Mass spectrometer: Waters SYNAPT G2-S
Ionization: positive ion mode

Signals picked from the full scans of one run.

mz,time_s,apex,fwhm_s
435.207,661,2.7e3,7
451.180,661,1.5e3,9
357.241,661,1.5e3,9
105.026,661,1.3e3,10
395.210,661,8.7e2,12
379.223,661,5.4e2,10
118.058,661,5.1e2,30
253.139,663,9.4e2,12
581.275,663,9.2e2,10
597.247,663,9.0e2,5
137.959,663,4.7e2,21
269.099,664,1.4e3,14
399.364,664,7.5e2,7
371.189,664,5.5e2,26
307.188,664,5.4e2,20
397.168,666,7.7e2,12
387.276,666,6.4e2,10
823.349,669,6.4e3,7
818.392,669,2.7e3,12
153.107,669,5.4e2,14
314.342,671,2.3e3,8
354.287,671,1.9e3,10
103.068,671,8.3e2,10
332.333,673,3.3e3,8
432.892,673,1.7e3,13
400.351,675,2.0e6,11
401.353,675,1.3e6,8
341.271,675,5.3e4,8
422.331,675,2.3e4,11
363.255,675,1.3e4,8
85.021,675,1.0e4,6
502.280,675,2.1e3,10
424.339,675,8.7e2,8
438.306,679,4.5e3,13
149.017,679,1.9e3,12
379.229,679,1.8e3,13
372.351,682,2.6e3,7
227.197,682,7.2e2,13
839.322,684,1.3e3,22
823.347,684,1.1e3,18
211.165,684,5.7e2,6
236.164,684,4.9e2,39
337.107,684,4.9e2,29
397.168,685,8.1e2,37
371.186,685,6.8e2,13
95.078,685,4.8e2,37
326.380,686,5.7e3,7
200.197,686,3.5e3,5
241.882,686,7.7e2,44
215.121,686,6.3e2,24
243.881,686,5.5e2,34
327.079,688,1.7e4,6
349.062,688,2.4e3,6
299.219,688,7.2e2,10
427.290,690,5.0e2,23
416.380,692,8.1e2,15
414.364,695,1.8e4,9
437.322,695,1.6e3,11
416.370,695,1.1e3,9
435.206,695,4.7e2,25
285.094,697,1.1e3,13
840.327,697,7.9e2,22
237.183,697,5.7e2,11
783.350,697,4.7e2,15
289.153,699,4.0e3,8
98.977,699,3.5e3,8
211.106,699,2.4e3,8
293.208,699,5.4e2,30
449.270,699,4.6e2,13
249.182,701,4.3e3,11
133.058,701,1.8e3,11
176.114,701,1.2e3,6
162.095,701,1.0e3,13
287.197,701,9.3e2,6
177.121,701,8.6e2,16
273.167,701,6.7e2,26
122.957,701,5.7e2,30
313.163,701,5.5e2,11
235.166,703,4.8e3,13
161.090,703,3.8e3,13
275.108,703,2.5e3,11
360.365,703,1.5e3,7
209.150,703,1.2e3,9
241.214,703,1.1e3,19
284.294,703,7.7e2,38
342.375,703,5.1e2,9
428.381,705,2.9e4,9
430.396,705,7.3e3,9
283.078,705,2.2e3,15
565.368,705,1.4e3,11
371.191,705,8.8e2,48
543.354,705,8.5e2,9
413.143,705,7.3e2,13
263.196,705,7.1e2,15
285.097,705,6.5e2,15
451.182,705,5.2e2,15
565.869,705,4.7e2,11
457.299,708,1.5e3,9
479.283,708,1.5e3,18
499.324,708,1.2e3,9
521.338,708,1.0e3,11
980.635,708,7.4e2,11
490.811,708,7.4e2,7
577.221,710,3.6e3,6
355.227,710,3.2e3,6
561.245,710,2.4e3,6
377.212,710,1.8e3,17
357.174,710,1.3e3,42
467.239,710,1.0e3,6
257.188,710,9.7e2,11
105.063,710,8.6e2,15
297.217,710,6.9e2,13
402.364,710,4.7e2,18
365.140,712,2.9e4,11
381.115,712,7.1e3,11
848.549,712,5.3e3,11
892.580,712,4.0e3,8
105.027,712,2.0e3,11
978.431,712,6.1e2,16
383.113,712,5.7e2,11
397.162,712,5.6e2,18
804.519,714,4.4e3,7
163.070,714,2.9e3,11
325.214,714,2.6e3,11
118.058,714,7.8e2,24
869.480,714,6.3e2,11
495.257,714,5.5e2,20
760.491,716,2.0e3,9
203.102,716,8.8e2,9
716.462,716,8.2e2,11
395.246,716,5.0e2,15
399.256,719,2.5e4,7
421.240,719,7.7e3,9
395.212,719,6.7e3,9
505.196,719,6.5e3,11
299.162,719,6.0e3,7
489.220,719,5.7e3,9
484.265,719,2.9e3,11
453.794,719,2.6e3,9
91.047,719,2.5e3,9
225.108,719,1.1e3,9
199.069,719,1.0e3,13
672.436,719,9.2e2,9
335.128,721,5.6e4,9
351.102,721,2.1e4,9
149.017,721,9.9e3,9
313.236,721,3.3e3,6
437.214,721,2.4e3,13
269.208,721,2.0e3,9
405.267,721,1.9e3,6
444.340,721,1.5e3,6
337.134,721,1.5e3,6
329.212,721,1.3e3,11
120.050,721,9.4e2,11
251.161,721,8.6e2,8
628.402,721,6.3e2,9
283.080,721,5.6e2,19
317.210,723,5.6e2,8
219.171,725,8.3e2,15
388.399,727,2.9e3,9
277.215,727,1.0e3,9
177.158,727,6.0e2,9
135.074,727,5.2e2,9
301.142,729,2.4e4,7
317.116,729,2.8e3,7
255.230,729,5.5e2,16
149.017,733,6.9e3,11
273.184,733,4.8e3,7
121.022,733,9.9e2,11
252.157,736,1.3e3,6
191.139,737,1.4e3,21
790.583,737,1.1e3,7
270.104,737,5.0e2,13
746.554,739,2.2e3,6
181.118,739,6.8e2,12
214.249,739,5.0e2,24
702.525,740,4.9e3,8
378.267,740,5.9e2,11
214.213,740,4.8e2,10
575.118,742,8.9e3,8
658.496,742,6.1e3,8
613.076,742,5.0e3,8
592.146,742,4.5e3,8
597.101,742,4.3e3,9
620.178,742,1.0e3,7
457.294,742,6.6e2,20
663.449,742,6.0e2,12
570.437,745,8.3e3,7
614.467,745,4.5e3,10
327.080,745,7.1e2,68
526.408,747,4.3e3,9
722.532,747,1.6e3,12
766.560,747,1.4e3,9
810.585,747,9.8e2,11
531.363,747,9.5e2,7
227.198,749,3.4e3,12
482.379,749,1.7e3,6
678.502,749,1.4e3,8
465.352,749,9.4e2,14
443.304,749,8.1e2,5
634.473,751,1.7e3,9
399.278,751,9.0e2,11
291.230,751,6.6e2,38
265.253,751,6.6e2,8
369.351,751,4.7e2,17
590.443,752,1.5e3,9
200.141,752,7.8e2,32
369.356,752,7.7e2,20
269.246,752,5.1e2,11
722.520,752,4.7e2,3
228.229,753,1.6e3,9
591.448,753,1.3e3,9
595.390,753,6.8e2,10
668.643,753,6.7e2,32
167.088,753,5.3e2,19
349.297,753,5.3e2,9
283.224,754,2.8e3,6
270.278,754,2.0e3,7
546.413,754,2.0e3,10
327.252,754,1.7e3,9
502.386,754,1.7e3,7
368.429,756,3.9e3,8
117.063,756,1.7e3,7
255.209,756,1.0e3,7
668.636,756,6.3e2,18
485.359,756,5.6e2,8
375.255,758,1.3e3,8
391.229,758,9.2e2,11
441.331,758,7.7e2,9
419.283,758,7.6e2,8
463.312,758,6.2e2,7
458.355,758,4.6e2,9
331.226,759,2.4e3,8
425.222,759,1.9e3,4
313.215,759,1.2e3,18
550.447,759,7.5e2,9
952.617,759,5.9e2,4
414.436,759,5.8e2,4
301.076,759,5.0e2,13
638.628,760,1.4e3,26
708.578,760,6.5e2,24
614.497,760,5.2e2,13
282.279,760,5.0e2,29
614.470,762,9.7e2,16
182.185,762,5.6e2,41
669.647,762,4.6e2,13
708.590,763,1.3e3,18
273.221,763,5.1e2,14
329.191,765,5.0e2,7
245.224,765,4.7e2,18
309.204,766,7.6e3,9
149.018,766,6.3e2,40
144.976,768,1.1e3,125
193.140,768,5.4e2,33
114.096,772,9.4e2,91
638.634,772,8.1e2,15
283.262,772,5.0e2,17
703.573,772,4.8e2,41
171.144,772,4.7e2,24
153.108,774,4.8e3,116
297.241,774,4.1e3,15
839.331,774,6.7e2,15
140.988,774,5.4e2,58
98.954,776,6.7e3,77
100.950,776,3.0e3,78
823.348,776,7.2e2,53
606.488,776,6.7e2,38
236.165,776,6.4e2,65
206.136,776,5.7e2,38
551.521,776,5.5e2,32
139.982,778,4.6e3,71
228.230,778,1.8e3,13
124.958,778,1.5e3,50
165.985,778,6.9e2,77
170.090,778,6.7e2,42
121.069,778,6.3e2,86
245.148,778,4.9e2,27
733.572,778,4.6e2,19
606.482,780,5.6e2,45
146.974,780,5.6e2,108
166.128,780,4.7e2,17
97.962,782,2.2e3,87
113.957,782,1.6e3,78
556.460,782,1.5e3,7
311.257,782,1.4e3,17
672.546,782,8.9e2,13
217.115,782,7.6e2,23
99.505,782,7.4e2,48
401.353,782,6.9e2,29
216.120,782,5.8e2,51
126.059,782,5.3e2,15
85.069,782,4.8e2,114
407.343,785,3.3e3,11
468.399,785,2.1e3,9
90.500,785,7.6e2,47
445.300,785,7.0e2,9
341.269,787,4.7e3,9
357.243,787,2.1e3,9
122.958,787,1.2e3,78
401.272,787,1.0e3,13
319.286,787,1.0e3,6
195.118,787,7.5e2,9
364.318,787,6.8e2,17
89.053,787,5.7e2,17
183.108,787,5.2e2,25
484.263,787,4.7e2,19
141.977,789,1.8e3,79
115.957,789,1.1e3,41
164.112,789,5.7e2,36
68.042,789,5.3e2,102
931.785,789,5.2e2,9
606.988,789,5.2e2,38
664.523,789,4.8e2,25
150.079,789,4.7e2,42
152.096,791,5.8e2,31
99.962,793,8.4e2,79
664.479,793,7.6e2,13
128.112,793,5.9e2,116
338.344,793,5.0e2,83
208.152,793,4.9e2,43
269.098,797,8.1e4,9
241.065,797,2.4e3,9
884.704,797,1.6e3,15
194.136,797,1.5e3,93
96.954,797,1.4e3,87
125.076,797,7.2e2,113
519.347,797,6.0e2,11
610.205,797,5.9e2,71
221.148,797,4.9e2,65
664.534,799,8.4e2,25
453.794,799,8.4e2,102
110.077,799,5.2e2,21
154.111,799,5.1e2,23
730.596,801,7.5e2,13
523.486,801,6.4e2,60
193.104,801,6.1e2,62
656.553,801,6.1e2,23
152.076,801,5.3e2,100
126.953,801,4.9e2,78
311.257,804,6.1e3,13
896.502,804,2.3e3,7
355.286,804,1.8e3,13
327.232,804,1.5e3,13
103.949,804,1.5e3,113
664.556,804,1.1e3,17
371.258,804,8.8e2,17
691.526,804,7.1e2,21
113.100,804,5.3e2,72
126.096,806,2.5e3,115
901.457,806,2.1e3,7
917.433,806,2.0e3,11
663.477,806,1.1e3,53
125.101,806,8.7e2,68
187.093,806,5.0e2,36
112.080,810,4.1e3,89
141.953,810,1.6e3,27
167.124,810,1.5e3,99
107.053,810,7.4e2,65
243.133,810,6.3e2,96
135.073,810,6.3e2,72
733.570,810,6.0e2,15
123.060,810,5.4e2,101
427.313,810,4.9e2,44
178.104,812,1.8e3,68
593.363,812,6.0e2,27
256.261,814,1.9e3,8
191.125,814,8.9e2,13
123.085,814,8.7e2,63
95.053,814,8.3e2,42
208.153,814,5.8e2,13
402.363,814,4.6e2,63
139.117,816,5.3e2,77
719.572,816,5.0e2,21
340.323,818,1.9e3,9
111.072,818,1.2e3,25
162.097,818,7.8e2,32
840.675,820,2.5e3,15
457.280,820,1.7e3,59
494.577,820,1.0e3,11
164.113,820,7.6e2,42
670.586,820,5.5e2,13
717.528,820,5.2e2,29
365.207,820,4.9e2,41
270.278,823,4.8e3,9
280.096,823,1.5e3,156
120.049,823,8.5e2,53
663.483,823,8.3e2,23
947.779,823,7.6e2,21
140.076,823,7.4e2,55
703.570,823,5.4e2,53
550.643,825,6.0e3,19
151.092,825,4.0e3,110
640.607,825,2.7e3,13
441.306,825,2.2e3,81
282.278,825,1.4e3,11
677.463,825,6.5e2,23
205.115,825,5.0e2,19
139.092,827,9.8e2,70
140.112,827,9.4e2,78
231.133,827,9.2e2,40
